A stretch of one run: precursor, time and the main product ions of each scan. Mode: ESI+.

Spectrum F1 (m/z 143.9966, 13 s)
mass  Abundance
88.046  5.29
87.043  100.00
84.959  4.39
84.080  3.39
60.081  3.55

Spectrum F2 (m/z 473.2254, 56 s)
mass  Abundance
295.146  6.19
294.142  13.17
276.135  6.13
249.058  5.08
242.076  9.00
241.079  5.08
224.073  10.56
223.071  100.00
213.086  9.26
196.078  5.67
195.077  52.29
188.074  5.15
116.070  6.71

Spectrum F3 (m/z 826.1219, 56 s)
mass  Abundance
623.027  11.83
622.028  100.00
604.716  5.05
205.098  14.47
189.073  12.09
188.071  26.42

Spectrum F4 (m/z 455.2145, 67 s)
mass  Abundance
323.144  5.04
322.144  4.06
295.152  4.78
294.147  12.55
232.146  4.83
224.076  8.28
223.072  100.00
221.037  4.11
196.078  15.32
195.076  83.20
133.078  4.73
116.070  9.10
70.065  7.04

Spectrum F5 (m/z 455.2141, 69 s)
mass  Abundance
322.140  9.01
294.146  12.13
241.079  3.30
232.147  4.56
224.074  15.67
223.071  100.00
196.082  6.38
195.077  98.19
177.066  3.70
167.081  3.46
166.048  5.21
116.070  18.14

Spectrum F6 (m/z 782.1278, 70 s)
mass  Abundance
623.041  3.56
622.028  24.91
161.106  16.88
145.083  14.51
144.080  100.00

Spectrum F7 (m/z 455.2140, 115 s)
mass  Abundance
323.142  3.53
322.144  5.81
294.146  12.13
232.143  4.20
224.073  8.23
223.071  100.00
196.083  3.39
195.076  84.23
161.069  4.40
116.070  20.06

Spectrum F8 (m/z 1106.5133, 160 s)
mass  Abundance
1106.510  100.00
1088.485  4.63
863.423  5.04
806.391  13.06
709.367  5.86
665.268  7.56
596.321  4.98
540.287  11.43
539.284  28.00
138.056  5.80

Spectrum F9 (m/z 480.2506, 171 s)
mass  Abundance
427.196  7.98
340.163  6.32
333.190  7.10
299.139  8.05
217.082  9.00
212.103  14.34
201.123  16.59
189.086  7.66
187.106  8.90
173.128  100.00
159.091  10.36
147.110  6.52
130.087  6.68
86.094  17.76

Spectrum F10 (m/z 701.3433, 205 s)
mass  Abundance
537.278  8.95
406.180  22.08
294.099  20.92
293.096  100.00
276.067  8.39
267.115  39.53
248.130  14.70
245.187  18.85
220.133  44.36
189.072  11.50
162.054  10.06
159.058  27.25
104.053  18.41
86.096  15.05

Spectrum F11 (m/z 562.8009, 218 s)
mass  Abundance
529.267  4.18
430.194  3.41
370.138  3.53
259.103  4.92
241.092  5.87
217.077  4.05
216.142  11.43
215.139  100.00
214.118  6.17
186.125  6.75
183.150  7.65
172.069  6.49
127.048  3.70
70.064  14.12

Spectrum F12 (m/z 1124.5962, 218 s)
mass  Abundance
1124.591  76.03
911.471  23.65
910.462  39.28
701.328  33.40
700.324  100.00
684.304  21.51
683.300  66.16
672.325  14.34
666.284  16.26
584.238  14.28
524.340  18.35
426.279  15.89
425.276  46.56
215.140  90.43

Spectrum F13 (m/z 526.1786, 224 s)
mass  Abundance
521.174  4.22
505.164  9.58
504.166  21.03
503.162  100.00
486.153  13.54
485.152  54.54
423.208  6.05
405.197  11.41
387.184  11.58
369.177  5.55
215.141  4.63

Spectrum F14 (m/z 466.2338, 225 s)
mass  Abundance
466.232  3.86
464.259  3.15
346.185  4.19
345.179  17.50
344.174  100.00
343.168  16.80
285.158  20.32
271.143  3.92
121.085  3.39

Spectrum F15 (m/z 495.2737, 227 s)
mass  Abundance
495.274  100.00
371.264  22.45
370.262  74.80
369.274  20.47
334.166  7.95
316.161  21.44
311.183  9.19
245.176  14.61
227.161  11.40
181.158  33.40
163.149  23.52
144.100  8.12
126.021  35.94
85.026  24.26

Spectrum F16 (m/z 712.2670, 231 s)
mass  Abundance
712.267  100.00
696.313  1.68
569.235  1.94
568.227  5.32
552.217  4.96
551.218  15.59
550.217  54.54
535.245  3.32
534.250  11.25
532.210  1.77
498.233  2.75
409.236  4.16

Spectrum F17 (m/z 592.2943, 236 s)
mass  Abundance
571.232  5.85
570.245  13.98
555.238  4.91
554.230  9.81
553.236  18.95
552.230  100.00
535.229  23.54
534.220  63.82
516.218  10.95
498.194  6.99
143.115  5.10
101.069  4.85

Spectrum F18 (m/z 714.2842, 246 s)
mass  Abundance
714.284  100.00
699.332  2.39
698.316  8.15
649.656  2.65
554.259  2.57
552.237  6.76
537.241  2.48
536.268  4.22
326.212  2.71
227.183  2.57

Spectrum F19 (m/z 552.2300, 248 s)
mass  Abundance
552.231  100.00
537.257  1.97
536.260  3.87
535.224  3.58
534.219  10.74
518.254  4.10
516.206  2.96
500.239  1.66
482.249  1.85
478.255  1.68
429.267  2.24
411.250  4.12
219.151  1.73
148.005  5.00

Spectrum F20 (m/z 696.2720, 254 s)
mass  Abundance
696.272  100.00
680.309  5.40
622.049  5.34
576.222  4.72
534.219  37.13
518.252  19.45

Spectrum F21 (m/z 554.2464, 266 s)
mass  Abundance
554.246  100.00
538.279  0.62
538.236  0.90
537.241  3.16
536.237  11.15
519.226  0.71
518.228  1.94
502.262  0.69
500.213  1.41
484.252  0.78
148.002  1.02

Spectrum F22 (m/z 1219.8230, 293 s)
mass  Abundance
814.554  11.08
813.551  17.55
409.286  5.60
408.283  24.08
407.280  100.00
405.262  4.97
390.273  24.62
389.270  94.48
387.260  4.51
372.261  13.39
371.259  51.03
354.254  19.45
353.249  72.22
335.236  13.00

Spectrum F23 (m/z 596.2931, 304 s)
mass  Abundance
596.292  100.00
594.277  49.10
579.289  6.37
578.287  5.08
576.268  3.45
536.226  3.93
535.225  2.49
534.223  19.54
517.229  4.14
516.207  6.84
397.307  2.46
148.008  2.35

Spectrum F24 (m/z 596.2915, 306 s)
mass  Abundance
596.294  100.00
594.366  1.06
594.276  14.43
580.286  1.68
579.293  4.00
578.285  7.51
576.272  1.37
542.260  0.94
534.220  1.51

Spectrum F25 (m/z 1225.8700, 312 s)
mass  Abundance
819.590  3.31
818.586  11.93
817.582  22.77
800.575  3.77
799.572  6.73
391.285  7.75
375.281  3.81
374.278  25.73
373.275  100.00
356.267  14.43
355.264  56.84

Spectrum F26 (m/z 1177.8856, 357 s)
mass  Abundance
786.596  8.40
785.593  15.14
376.293  4.92
375.290  19.25
359.286  3.34
358.283  26.78
357.280  100.00
339.269  6.06

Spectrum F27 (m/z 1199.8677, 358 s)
mass  Abundance
809.582  3.02
808.578  10.28
807.575  18.74
434.297  3.08
433.293  13.32
417.289  4.28
416.286  25.81
415.283  100.00

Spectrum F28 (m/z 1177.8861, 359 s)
mass  Abundance
786.597  6.48
785.593  12.29
376.293  4.50
375.290  16.81
359.286  3.30
358.283  25.44
357.280  100.00
339.269  5.99

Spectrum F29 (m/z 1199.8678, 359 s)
mass  Abundance
808.578  8.58
807.574  16.26
434.297  3.39
433.293  13.02
417.289  4.05
416.286  26.25
415.283  100.00
414.270  5.00
413.267  17.07

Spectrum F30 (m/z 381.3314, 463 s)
mass  Abundance
381.330  100.00
365.296  3.75
363.319  15.77
146.045  4.04
145.042  17.46
129.048  19.67
127.032  10.77
111.035  10.19

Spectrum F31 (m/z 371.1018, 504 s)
mass  Abundance
368.419  8.31
324.332  9.74
299.059  26.49
287.006  10.56
286.010  19.08
285.010  100.00
281.052  23.57
269.977  14.10
268.982  26.78
268.002  10.63
267.000  53.47
149.044  11.31
133.014  8.04
73.046  19.62

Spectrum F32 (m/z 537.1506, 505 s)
mass  Abundance
371.099  17.63
357.073  11.98
356.072  34.23
355.071  100.00
300.062  10.66
299.060  42.21
287.009  11.05
286.011  21.96
285.010  68.75
281.052  23.27
266.997  25.12
225.044  35.01
223.063  49.12
207.034  10.52

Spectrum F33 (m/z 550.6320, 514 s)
mass  Abundance
550.629  100.00
548.493  4.20
547.496  6.19
381.299  10.63
355.072  3.37
300.056  3.21
299.055  3.09
285.011  7.14
281.050  3.01
223.062  3.01

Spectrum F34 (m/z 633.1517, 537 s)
mass  Abundance
633.151  100.00
361.029  3.72
358.069  5.03
357.068  9.34
356.074  8.27
355.071  7.73
301.052  4.66
299.059  5.41
287.010  5.04
285.010  6.50
283.262  3.03
266.999  3.74
225.062  5.87
223.063  8.94

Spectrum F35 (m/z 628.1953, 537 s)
mass  Abundance
429.092  9.53
371.102  19.49
360.028  10.31
359.029  18.87
357.069  24.23
356.074  28.00
355.071  100.00
299.063  37.13
285.012  31.57
281.052  13.82
266.999  17.76
225.043  19.36
224.063  8.96
223.064  45.83

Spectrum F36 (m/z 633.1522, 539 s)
mass  Abundance
633.151  100.00
373.100  4.27
361.025  3.78
358.071  4.33
357.069  13.92
356.073  9.09
355.069  8.56
301.059  4.83
287.009  3.01
285.010  4.55
268.999  2.70
225.059  5.37
223.063  6.49
73.046  2.70

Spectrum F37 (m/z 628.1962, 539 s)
mass  Abundance
371.103  20.40
359.030  17.72
357.071  17.21
356.072  29.98
355.070  100.00
341.017  11.46
300.062  9.39
299.063  37.04
285.009  32.54
281.050  16.02
267.001  14.82
225.045  23.02
224.066  12.99
223.064  56.35

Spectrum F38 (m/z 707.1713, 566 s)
mass  Abundance
707.171  100.00
373.097  3.45
361.026  5.26
358.068  2.82
357.068  6.47
356.070  7.64
355.071  8.48
341.025  2.57
301.065  2.58
300.066  3.24
299.065  5.45
287.011  6.05
223.063  3.85
149.045  2.58

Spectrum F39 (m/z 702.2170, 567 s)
mass  Abundance
429.090  28.91
372.104  11.24
371.101  26.05
359.031  29.86
357.068  14.25
356.070  37.26
355.071  100.00
341.021  14.73
300.061  11.08
299.062  33.89
297.084  12.66
285.012  22.66
281.051  14.04
223.064  31.08

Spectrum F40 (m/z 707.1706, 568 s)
mass  Abundance
707.170  100.00
361.025  2.14
359.033  2.46
357.068  9.47
356.070  6.80
355.072  4.66
341.018  2.18
301.059  3.13
300.063  2.84
299.065  2.26
287.011  2.33
285.008  2.71
225.061  3.22
223.065  4.57

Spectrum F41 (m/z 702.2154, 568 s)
mass  Abundance
429.084  17.33
371.101  27.61
360.029  14.56
359.031  43.36
357.069  16.05
356.072  54.69
355.072  100.00
341.019  24.05
300.064  16.38
299.064  44.68
285.011  26.54
267.002  15.82
225.043  22.13
223.065  46.29

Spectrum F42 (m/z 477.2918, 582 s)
mass  Abundance
366.177  7.56
365.169  39.31
363.175  13.53
311.113  7.12
310.109  9.42
309.105  56.15
307.107  6.15
271.055  13.84
254.046  8.78
253.042  100.00
251.048  11.15
177.011  5.06

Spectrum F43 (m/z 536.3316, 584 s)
mass  Abundance
499.276  16.46
421.229  14.75
366.170  23.74
365.168  100.00
355.072  11.31
310.108  11.90
309.106  55.76
299.306  23.56
283.284  12.67
282.280  80.96
281.289  10.06
256.259  12.90
254.042  7.93
253.046  40.31

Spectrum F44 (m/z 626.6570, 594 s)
mass  Abundance
625.036  12.37
624.036  87.94
623.033  100.00
622.023  6.59
560.026  4.91
559.016  4.88
542.007  6.65
541.009  14.94
540.002  7.02
477.998  5.96
476.995  4.13
395.975  5.44
393.973  4.26
355.071  6.68

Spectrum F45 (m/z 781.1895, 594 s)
mass  Abundance
781.188  100.00
431.089  4.52
373.100  4.35
371.099  4.48
359.031  5.42
358.066  4.49
357.067  16.15
356.072  8.42
355.071  13.89
301.062  6.31
300.065  4.32
299.061  8.58
281.052  6.25
223.065  6.52

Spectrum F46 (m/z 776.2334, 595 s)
mass  Abundance
430.088  11.76
429.089  22.36
371.101  27.83
360.030  13.57
359.031  30.83
357.069  22.31
356.072  30.81
355.070  100.00
341.018  13.16
300.063  11.08
299.062  40.62
285.009  19.21
281.052  21.03
223.064  37.94

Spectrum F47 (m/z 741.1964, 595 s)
mass  Abundance
415.037  28.78
359.029  57.71
355.072  22.69
341.019  26.78
301.062  18.74
300.063  28.86
299.061  100.00
281.051  51.07
239.097  31.96
225.044  20.86
221.086  23.46
167.056  24.96
149.045  32.86
147.066  18.64

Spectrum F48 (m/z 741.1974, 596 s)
mass  Abundance
415.038  27.47
359.030  56.25
355.072  25.39
341.018  26.51
300.064  26.78
299.062  100.00
282.052  16.83
281.052  57.23
239.095  26.73
225.043  26.42
221.084  19.60
167.056  22.61
149.045  29.17
147.066  23.28

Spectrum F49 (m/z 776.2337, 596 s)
mass  Abundance
429.086  19.95
371.102  28.08
359.031  30.62
357.070  22.40
356.073  32.93
355.070  100.00
341.020  13.64
300.065  14.27
299.063  33.98
297.086  11.37
285.011  17.04
281.053  18.60
225.044  10.83
223.064  30.93

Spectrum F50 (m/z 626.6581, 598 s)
mass  Abundance
625.035  11.64
624.034  79.25
623.035  100.00
622.032  4.67
559.016  8.55
542.008  6.97
541.012  13.51
540.007  4.28
478.992  5.10
477.990  7.90
476.998  3.85
393.966  5.07
355.070  8.01
287.947  5.14

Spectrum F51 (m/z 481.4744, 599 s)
mass  Abundance
299.307  11.88
283.285  23.93
282.281  77.00
281.300  7.78
255.254  4.31
254.246  8.73
243.243  14.67
227.220  22.29
226.216  100.00
225.230  7.52
198.186  10.88

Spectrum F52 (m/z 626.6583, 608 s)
mass  Abundance
625.040  9.65
624.036  60.69
623.954  5.22
623.034  100.00
622.964  6.37
622.026  7.89
560.027  5.40
542.008  6.88
541.012  12.73
540.003  4.81
477.003  4.53
455.990  4.88
393.977  5.40
190.900  6.60

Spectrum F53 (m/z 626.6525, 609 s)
mass  Abundance
625.038  7.20
624.034  69.38
623.034  100.00
622.021  4.90
559.022  4.66
542.007  5.84
541.011  13.44
478.991  5.38
477.989  5.78
456.998  5.01
394.973  6.80
355.067  5.78
223.064  5.14
190.902  5.33

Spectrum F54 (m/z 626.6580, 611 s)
mass  Abundance
625.039  9.92
624.033  100.00
623.033  98.39
622.974  5.42
622.036  6.54
559.020  6.19
542.010  9.28
541.011  14.73
540.009  4.85
479.002  4.75
477.001  4.05
393.968  3.76
355.068  5.74
190.902  5.20

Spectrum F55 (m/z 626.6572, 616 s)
mass  Abundance
625.035  10.53
624.035  65.09
623.032  100.00
622.027  4.98
559.006  4.14
542.008  5.23
541.011  18.26
540.005  4.11
477.998  5.09
476.989  3.69
456.988  3.81
415.971  3.83
414.987  5.07
355.067  3.71

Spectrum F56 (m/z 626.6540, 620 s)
mass  Abundance
625.035  11.35
624.035  87.16
623.034  100.00
622.968  3.81
559.018  8.56
542.015  6.94
541.009  12.05
540.005  4.39
478.991  8.33
477.995  7.06
477.006  5.45
415.971  3.53
355.071  3.99
352.967  3.78

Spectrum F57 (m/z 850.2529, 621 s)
mass  Abundance
430.093  9.74
429.091  21.88
372.101  13.78
371.102  37.45
359.030  20.03
357.071  18.79
356.070  34.89
355.070  100.00
341.019  14.83
299.062  31.13
297.083  8.69
285.010  10.55
281.052  12.95
223.062  21.08

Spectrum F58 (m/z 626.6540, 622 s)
mass  Abundance
625.036  9.27
624.036  77.93
623.033  100.00
622.025  7.22
559.015  5.14
542.008  11.57
541.010  30.64
540.009  6.89
478.996  11.61
415.978  6.26
355.069  9.98
354.944  4.93
281.055  5.01
190.902  6.01

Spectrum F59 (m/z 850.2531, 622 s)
mass  Abundance
445.120  9.89
429.089  21.89
372.103  14.00
371.101  33.18
359.028  27.20
357.068  17.52
356.071  32.74
355.071  100.00
341.018  12.14
299.063  30.62
297.082  10.17
285.009  15.00
281.051  14.23
223.064  20.46

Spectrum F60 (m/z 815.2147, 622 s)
mass  Abundance
415.035  18.18
359.029  17.32
357.071  19.23
356.071  39.97
355.071  100.00
300.065  14.97
299.063  53.47
285.010  16.96
281.052  28.10
239.095  37.70
225.044  15.42
221.085  30.20
167.056  11.38
149.046  16.97

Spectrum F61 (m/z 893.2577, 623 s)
mass  Abundance
430.090  8.70
429.090  17.68
371.102  21.30
360.031  7.87
359.030  26.39
357.068  14.34
356.071  26.81
355.071  100.00
341.017  8.57
299.062  18.08
285.010  10.13
281.055  16.25
239.095  11.95
223.064  12.04

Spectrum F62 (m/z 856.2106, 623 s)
mass  Abundance
856.209  100.00
431.091  12.64
373.102  15.92
372.099  15.47
371.100  11.97
361.029  17.36
358.069  25.93
357.070  50.03
356.073  53.76
355.071  48.93
301.060  14.84
300.066  13.72
299.066  13.43
223.065  13.50

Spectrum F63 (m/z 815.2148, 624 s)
mass  Abundance
415.038  20.02
359.027  28.96
356.069  37.13
355.070  100.00
300.063  17.82
299.063  66.70
285.010  19.62
281.050  24.51
267.004  17.00
239.094  25.90
225.043  22.38
221.081  19.62
167.055  18.99
149.045  27.03

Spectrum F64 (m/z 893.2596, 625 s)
mass  Abundance
430.092  14.54
429.088  33.59
371.104  39.82
361.028  12.41
359.030  24.99
357.069  22.45
356.072  41.31
355.072  100.00
341.018  16.33
300.066  9.52
299.062  35.42
285.012  12.52
281.052  15.47
221.086  10.21

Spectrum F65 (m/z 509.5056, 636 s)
mass  Abundance
507.330  3.62
310.310  6.44
300.312  4.57
299.307  13.59
283.283  15.48
282.279  100.00
281.296  15.01
272.279  5.73
271.272  16.52
256.259  4.66
255.252  17.29
254.249  95.07
253.265  19.04
226.218  10.16

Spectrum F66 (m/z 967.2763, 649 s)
mass  Abundance
445.120  20.62
431.089  14.65
430.088  27.64
429.090  59.62
371.103  38.89
359.031  38.23
357.067  17.91
356.072  43.65
355.071  100.00
341.016  14.89
299.061  23.36
281.052  12.41
239.094  12.96
223.064  14.47

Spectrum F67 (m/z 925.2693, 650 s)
mass  Abundance
445.120  13.94
430.089  16.52
429.090  34.11
373.095  11.48
372.101  20.74
371.101  39.06
359.029  26.98
357.068  21.06
356.071  31.69
355.071  100.00
341.017  13.85
299.062  29.08
281.051  15.64
223.063  20.98

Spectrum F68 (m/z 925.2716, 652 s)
mass  Abundance
445.119  14.78
429.091  25.32
372.103  11.50
371.101  41.58
360.029  11.91
359.028  27.98
357.070  21.40
356.072  31.69
355.070  100.00
341.019  13.70
299.063  24.51
285.011  13.59
281.051  14.73
223.063  14.18

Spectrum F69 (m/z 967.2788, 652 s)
mass  Abundance
431.090  13.20
430.090  28.76
429.089  59.42
371.104  36.13
360.031  14.60
359.031  37.28
357.070  20.85
356.072  27.66
355.071  100.00
341.020  14.72
299.064  31.62
281.052  13.07
239.093  14.16
221.084  15.77

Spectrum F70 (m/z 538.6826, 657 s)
mass  Abundance
453.794  17.27
426.796  13.35
408.793  14.45
381.799  20.15
363.788  15.26
336.801  16.93
318.791  16.87
299.309  19.98
299.064  12.21
283.284  22.74
282.279  100.00
281.297  13.35
223.062  12.03
190.873  9.50

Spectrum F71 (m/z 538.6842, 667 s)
mass  Abundance
471.793  9.20
453.796  7.84
426.799  18.63
408.786  17.43
381.806  16.81
363.788  8.01
337.812  8.06
336.802  14.82
318.793  21.07
299.306  23.23
283.281  26.81
282.280  100.00
281.295  17.83
280.265  15.33

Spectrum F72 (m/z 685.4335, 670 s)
mass  Abundance
685.436  100.00
190.899  5.19

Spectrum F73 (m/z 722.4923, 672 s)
mass  Abundance
686.439  28.81
685.437  100.00
664.456  12.76
663.453  30.52
609.403  3.19
608.395  17.43
607.390  38.11
552.333  15.45
551.329  48.39
497.271  3.15
496.272  14.86
495.267  37.72
439.208  5.55

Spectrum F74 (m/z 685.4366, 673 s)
mass  Abundance
685.437  100.00

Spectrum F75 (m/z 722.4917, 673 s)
mass  Abundance
686.440  29.98
685.436  100.00
664.457  10.98
663.454  23.16
609.399  3.74
608.394  14.99
607.390  32.13
553.341  3.03
552.332  14.69
551.330  36.16
496.272  11.05
495.267  35.33
439.201  5.69

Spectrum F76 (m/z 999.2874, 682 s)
mass  Abundance
445.122  32.25
431.091  14.43
430.094  14.37
429.089  44.46
371.101  55.76
359.033  26.93
357.066  15.67
356.072  22.38
355.070  100.00
341.021  19.53
299.063  38.21
285.012  13.29
281.054  15.84
223.064  14.60

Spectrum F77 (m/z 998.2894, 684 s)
mass  Abundance
445.119  24.57
430.090  10.95
429.091  30.13
373.101  10.85
372.108  17.13
371.102  55.27
360.030  12.13
359.030  26.22
357.070  25.34
356.073  45.51
355.069  100.00
299.065  20.31
285.011  11.62
223.067  17.90

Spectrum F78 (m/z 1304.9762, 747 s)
mass  Abundance
1304.970  12.49
713.970  5.42
712.958  3.92
711.954  15.14
704.964  8.40
703.962  39.01
702.963  20.00
701.961  100.00
686.941  3.28
685.949  4.69
684.954  4.86
683.953  20.42
214.921  3.37

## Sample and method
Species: Acinonyx jubatus
Instrument: maXis
Health: healthy
Time: day 10 of diet change
Material: feces
Data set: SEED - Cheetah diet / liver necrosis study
